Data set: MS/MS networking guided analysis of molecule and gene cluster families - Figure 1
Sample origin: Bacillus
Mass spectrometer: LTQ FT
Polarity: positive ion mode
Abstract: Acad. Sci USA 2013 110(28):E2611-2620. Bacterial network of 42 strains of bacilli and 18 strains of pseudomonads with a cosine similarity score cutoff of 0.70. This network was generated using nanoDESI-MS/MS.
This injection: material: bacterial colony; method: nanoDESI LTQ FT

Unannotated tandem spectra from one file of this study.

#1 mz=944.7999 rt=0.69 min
strong (>30%): 925.3094 926.4696 927.5714
medium (5-30%): 602.2379 649.3171 779.6707 797.3431 807.3790 813.2749 899.4843 900.4374 901.3013 908.2791 928.3684

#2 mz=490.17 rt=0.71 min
strong (>30%): 471.3209 472.2703 480.1656 481.0300
medium (5-30%): 342.2847 343.1759 358.1439 361.2382 374.3735 400.1895 415.1104 429.2182 473.2902 482.9051

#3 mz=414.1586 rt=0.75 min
strong (>30%): 396.2330 398.0390
medium (5-30%): 207.0358 216.1846 223.1033 224.1264 234.1238 245.9508 252.1913 286.0731 301.2259 378.2039 395.3607 397.1211

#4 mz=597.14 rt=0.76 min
strong (>30%): 468.3613 552.2164 578.3081 579.2917 580.2891
medium (5-30%): 435.4689 469.2103 482.2527 483.1749 497.2871 506.9366 538.4336 551.2602 587.0188

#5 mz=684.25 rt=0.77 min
strong (>30%): 537.2791 665.3049 666.3911 667.4203
medium (5-30%): 341.0505 536.2944 552.3859 554.2761 555.3400 568.4343 570.3640 640.4716 648.5445 674.6637

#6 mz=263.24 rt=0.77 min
strong (>30%): 118.0636 175.0418 217.1077 219.1078 244.1522 245.1311 247.2010 256.8910
medium (5-30%): 173.0997 218.1804 220.0451 235.1906 246.2688 254.2570

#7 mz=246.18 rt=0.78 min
strong (>30%): 199.1107 229.2358
medium (5-30%): 112.1026 129.1282 157.0685 158.0474 172.1194 175.2187 189.2383 200.1354 228.2181
weak (<5%): 171.1652 211.2444 227.1122

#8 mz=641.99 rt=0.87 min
strong (>30%): 596.5490 622.4923 623.3462 624.3693 625.3225
medium (5-30%): 436.0728 456.3159 472.2326 473.3273 512.2933 527.4788 598.2250 631.6090 632.6080

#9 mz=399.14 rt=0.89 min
strong (>30%): 250.1024 298.1407
medium (5-30%): 264.3234 265.2379 381.2147 382.0534 390.4712
weak (<5%): 136.0816 246.0459 247.2025 286.2747 380.1893

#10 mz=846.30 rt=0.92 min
strong (>30%): 638.0511 660.0072 827.4738 828.4307 829.5482
medium (5-30%): 431.0613 639.0801 642.3284 661.1173 698.4060 716.4236 801.2524 802.3489 826.8005

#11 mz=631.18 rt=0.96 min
strong (>30%): 586.3304 612.3115 613.3467 614.2636 621.1110
medium (5-30%): 439.1442 465.2942 483.2898 484.5139 499.5155 502.4163 515.3456 570.3848 587.1589

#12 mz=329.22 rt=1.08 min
strong (>30%): 310.1620 311.1796 319.9402
medium (5-30%): 140.1521 180.9649 229.2575 238.0785 272.2883 279.8308 284.1680 312.3264 319.1910 321.0018 322.7659

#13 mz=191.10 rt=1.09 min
strong (>30%): 122.9958 172.0651 173.0731 174.0368
medium (5-30%): 63.0859 144.1432 145.1348 155.1860 175.0414 181.1872 182.1213
weak (<5%): 120.1575 129.0817 131.1474

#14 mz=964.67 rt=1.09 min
strong (>30%): 396.2620 921.6028 945.4877 946.5491 947.6906
medium (5-30%): 360.3023 622.1483 802.1481 817.7439 846.2463 850.2924 889.9756 920.6954 927.5416

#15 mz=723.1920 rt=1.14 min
strong (>30%): 706.3793 707.3916 708.3950
medium (5-30%): 382.1424 577.3029 578.3434 595.4868 596.4268 597.3427 610.3938 680.3801 681.3184 695.3776 715.7188

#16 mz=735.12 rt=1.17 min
strong (>30%): 614.1207 690.4249 716.3624 717.3448
medium (5-30%): 392.0384 549.3239 572.2424 605.3947 606.4119 660.1828 673.6466 674.2656 691.4087 718.3126

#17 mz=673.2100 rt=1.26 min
strong (>30%): 510.2835 654.4198 655.3630 656.2784
medium (5-30%): 488.2816 525.2570 526.2606 543.4854 544.4155 557.2382 599.4908 629.3483 653.7413 662.8443

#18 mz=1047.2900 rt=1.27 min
strong (>30%): 973.9724 1002.5842 1028.5756 1029.3983
medium (5-30%): 729.8668 875.0214 931.3872 957.0851 963.6028 973.0735 1003.6030 1004.8601 1016.5028 1024.8040

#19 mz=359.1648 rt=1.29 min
strong (>30%): 340.2580 341.2122 342.2336 349.2516 350.0314
medium (5-30%): 130.0804 245.2614 268.2004 299.3143 313.2360 314.2529 315.3486 336.7285 352.4266

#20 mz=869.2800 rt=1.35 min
strong (>30%): 705.2680 706.3083 707.2961 807.3035 808.2146 809.1593 849.5114 850.4238 851.4235 852.4230
medium (5-30%): 721.3998 754.5640 824.4618 825.5212

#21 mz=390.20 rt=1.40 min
strong (>30%): 172.2004 190.0692 319.2708 371.2973 372.2000 373.2005
medium (5-30%): 129.1340 301.2881 345.2658 354.4175 355.2409 380.1047 381.1384 382.0447

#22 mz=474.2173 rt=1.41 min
strong (>30%): 455.3062 456.3111 464.2098 465.1412
medium (5-30%): 345.2535 360.2070 400.4315 415.5020 429.1423 430.1429 437.3751 438.4115 451.5033 457.3259

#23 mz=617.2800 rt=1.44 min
strong (>30%): 598.4462 599.3875 607.6227
medium (5-30%): 469.4059 470.3643 485.4136 501.3967 542.5685 572.3701 573.1451 574.4794 581.4927 600.3619 606.8781

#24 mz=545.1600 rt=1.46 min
strong (>30%): 365.0800 526.2565 527.4204 535.0435
medium (5-30%): 373.2906 374.1451 397.3128 398.3624 416.3413 428.3119 470.4836 528.3776 535.8638 536.6639

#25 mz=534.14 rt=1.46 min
strong (>30%): 191.0907 192.0778 362.2663 515.2865 516.2744 524.6280
medium (5-30%): 365.2154 387.1763 414.1967 416.3136 444.1923 517.2600 523.8448 525.5048

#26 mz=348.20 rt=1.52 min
strong (>30%): 185.0942 227.1086 329.1497 330.2086
medium (5-30%): 129.1592 147.1953 231.2446 258.0514 260.1734 301.0933 304.1093 311.2940 324.9802 331.1812

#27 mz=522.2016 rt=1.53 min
strong (>30%): 180.1009 181.2123 353.2465 505.2996 506.3098 514.2106 515.1368
medium (5-30%): 162.1788 182.1622 377.1919 450.4308 487.2111 507.2832 515.9485

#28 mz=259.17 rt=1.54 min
strong (>30%): 129.1490 140.0755 141.1156 240.1185 241.1904
medium (5-30%): 89.0832 199.1509 201.1801 213.2218 214.2425 215.1716 222.2271 242.2448 252.9719

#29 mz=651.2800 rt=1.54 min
strong (>30%): 632.3209 633.3209
medium (5-30%): 488.3368 504.3106 521.1840 522.3038 535.4405 537.4325 584.2590 590.2326 606.3190 634.3333 640.7822 641.6198

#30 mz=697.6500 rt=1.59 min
strong (>30%): 527.2142 550.1887 636.1479 678.3586 679.3914 680.4048
medium (5-30%): 549.3187 551.1921 568.3636 569.3442 576.2581 637.2563 652.3646 687.4712
